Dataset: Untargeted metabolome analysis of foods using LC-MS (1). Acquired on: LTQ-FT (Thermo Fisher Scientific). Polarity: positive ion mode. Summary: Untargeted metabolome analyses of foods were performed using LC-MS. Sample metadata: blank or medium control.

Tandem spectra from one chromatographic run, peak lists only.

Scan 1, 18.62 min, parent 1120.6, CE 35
595.5:40 938.1:100

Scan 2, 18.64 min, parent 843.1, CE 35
707.1:100 796.8:84

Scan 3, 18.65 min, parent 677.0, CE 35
188.1:77 315.3:80 477.8:100

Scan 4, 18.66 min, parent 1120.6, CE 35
634.0:100 948.5:88

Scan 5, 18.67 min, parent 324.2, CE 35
212.2:5 268.1:100

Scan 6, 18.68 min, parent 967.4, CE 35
645.2:100

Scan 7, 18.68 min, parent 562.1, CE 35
525.4:100

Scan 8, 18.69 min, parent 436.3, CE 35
251.7:6 277.4:5 280.0:7 351.1:16 357.0:8 371.5:8 378.2:10 391.4:44 392.2:100 396.3:16 409.4:3 412.2:35

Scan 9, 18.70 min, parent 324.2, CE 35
212.2:4 268.1:100

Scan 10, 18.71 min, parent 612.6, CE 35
548.9:39 557.6:27 565.9:34 568.7:100

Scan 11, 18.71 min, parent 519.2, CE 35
140.8:70 222.5:79 316.1:100

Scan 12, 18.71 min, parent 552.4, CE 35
434.0:100 444.2:20 501.6:28 535.3:34 537.8:60

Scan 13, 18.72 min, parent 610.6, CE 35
386.4:100

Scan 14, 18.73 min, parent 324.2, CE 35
212.3:4 268.1:100

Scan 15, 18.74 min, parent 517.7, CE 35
499.5:100

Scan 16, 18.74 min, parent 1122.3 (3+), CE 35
1852.5:13 1903.2:100 1909.4:16 1923.0:22 1934.2:21 1937.1:18 1949.0:17 1956.8:30 1962.8:12 1969.1:18 1973.3:13 1985.3:25 1986.2:52 1986.9:75 1988.0:84 1989.2:25 1992.2:16 1992.9:16 1995.1:26 1996.5:40 1997.5:72 1999.0:22

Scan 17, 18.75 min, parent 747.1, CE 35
427.1:100 728.4:83 730.2:53

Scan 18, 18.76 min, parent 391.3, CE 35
150.2:66 279.7:100 347.4:81

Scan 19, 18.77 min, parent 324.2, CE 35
268.2:13 269.3:100

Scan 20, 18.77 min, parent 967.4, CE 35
571.7:86 840.7:100

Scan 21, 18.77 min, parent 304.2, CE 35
199.2:7 244.0:8 261.7:6 262.9:25 263.8:16 272.1:6 286.1:32 286.9:100 288.3:7

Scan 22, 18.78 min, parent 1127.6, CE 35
451.5:30 944.3:100

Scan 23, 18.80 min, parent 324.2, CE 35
212.2:7 268.2:39 269.3:100 309.6:3

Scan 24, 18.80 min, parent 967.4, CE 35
936.2:100

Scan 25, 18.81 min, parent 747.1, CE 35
669.7:92 720.8:100

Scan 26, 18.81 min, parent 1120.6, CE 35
854.8:69 990.3:100

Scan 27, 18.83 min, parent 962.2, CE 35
754.3:100

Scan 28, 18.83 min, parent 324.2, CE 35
212.3:4 213.1:4 268.2:27 269.3:100

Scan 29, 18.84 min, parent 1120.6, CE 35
1020.0:100

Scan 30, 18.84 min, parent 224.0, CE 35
150.2:11 182.0:7 182.8:69 195.8:8 203.2:46 205.9:9 207.1:100 208.0:4

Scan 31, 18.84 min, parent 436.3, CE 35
118.7:17 259.8:6 294.0:30 390.9:10 392.2:100 419.2:10 422.9:18 428.4:14 436.6:7

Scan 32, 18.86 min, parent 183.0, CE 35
141.9:100

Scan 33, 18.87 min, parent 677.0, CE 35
640.8:100 676.7:52

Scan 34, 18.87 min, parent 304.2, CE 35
263.8:8 284.2:13 286.2:40 287.0:100

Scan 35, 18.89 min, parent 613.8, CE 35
397.2:100 596.3:34

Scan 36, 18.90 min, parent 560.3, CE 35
467.1:43 519.0:82 538.5:100

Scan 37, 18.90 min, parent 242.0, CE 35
131.4:10 201.0:100 207.2:5 210.1:6 214.2:4

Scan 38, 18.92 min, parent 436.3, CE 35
260.6:20 291.5:5 363.0:3 391.0:100

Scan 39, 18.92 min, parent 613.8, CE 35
204.8:92 449.3:96 473.4:67 525.9:42 546.7:91 613.7:100

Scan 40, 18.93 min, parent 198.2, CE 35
68.9:26 70.6:16 78.9:16 80.9:26 82.8:27 93.1:52 94.8:80 97.1:46 107.1:43 109.2:18 111.2:26 114.0:14 121.1:56 124.1:23 125.1:18 133.2:18 142.1:19 157.0:100 177.8:24 180.2:61 182.3:30 198.2:11

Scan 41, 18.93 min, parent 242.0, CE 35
200.9:100 225.1:29

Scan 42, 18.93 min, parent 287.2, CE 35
120.7:55 170.4:51 187.0:50 224.9:100 269.3:58

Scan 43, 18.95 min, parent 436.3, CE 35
390.2:5 391.1:100

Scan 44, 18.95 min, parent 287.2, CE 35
199.1:24 223.1:100 241.1:73 245.9:44 251.1:44 269.0:47

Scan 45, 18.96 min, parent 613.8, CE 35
355.6:28 455.2:22 534.3:29 567.1:22 580.7:100 599.1:53

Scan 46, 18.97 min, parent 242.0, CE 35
80.8:4 135.2:5 163.1:5 168.8:9 196.3:6 200.2:24 200.9:100 214.4:7 224.3:5

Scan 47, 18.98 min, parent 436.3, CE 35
391.1:100

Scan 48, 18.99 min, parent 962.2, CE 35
621.4:89 945.6:100 962.4:59

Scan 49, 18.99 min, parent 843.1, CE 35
707.6:100 799.4:58 824.9:70

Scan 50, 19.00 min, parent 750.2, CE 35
675.5:100

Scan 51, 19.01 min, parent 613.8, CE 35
252.0:51 596.1:98 613.7:100

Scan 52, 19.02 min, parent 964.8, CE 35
300.8:33 823.1:100

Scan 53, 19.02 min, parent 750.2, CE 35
732.4:100

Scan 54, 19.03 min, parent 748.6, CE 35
601.9:100

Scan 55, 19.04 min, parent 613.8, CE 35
280.2:100

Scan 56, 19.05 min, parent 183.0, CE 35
141.9:100

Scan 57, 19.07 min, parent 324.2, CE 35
212.0:4 268.2:100

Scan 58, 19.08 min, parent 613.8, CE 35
286.5:30 473.2:81 514.8:48 594.8:100

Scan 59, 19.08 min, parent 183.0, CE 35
141.8:100

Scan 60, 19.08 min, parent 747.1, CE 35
572.7:70 711.0:100
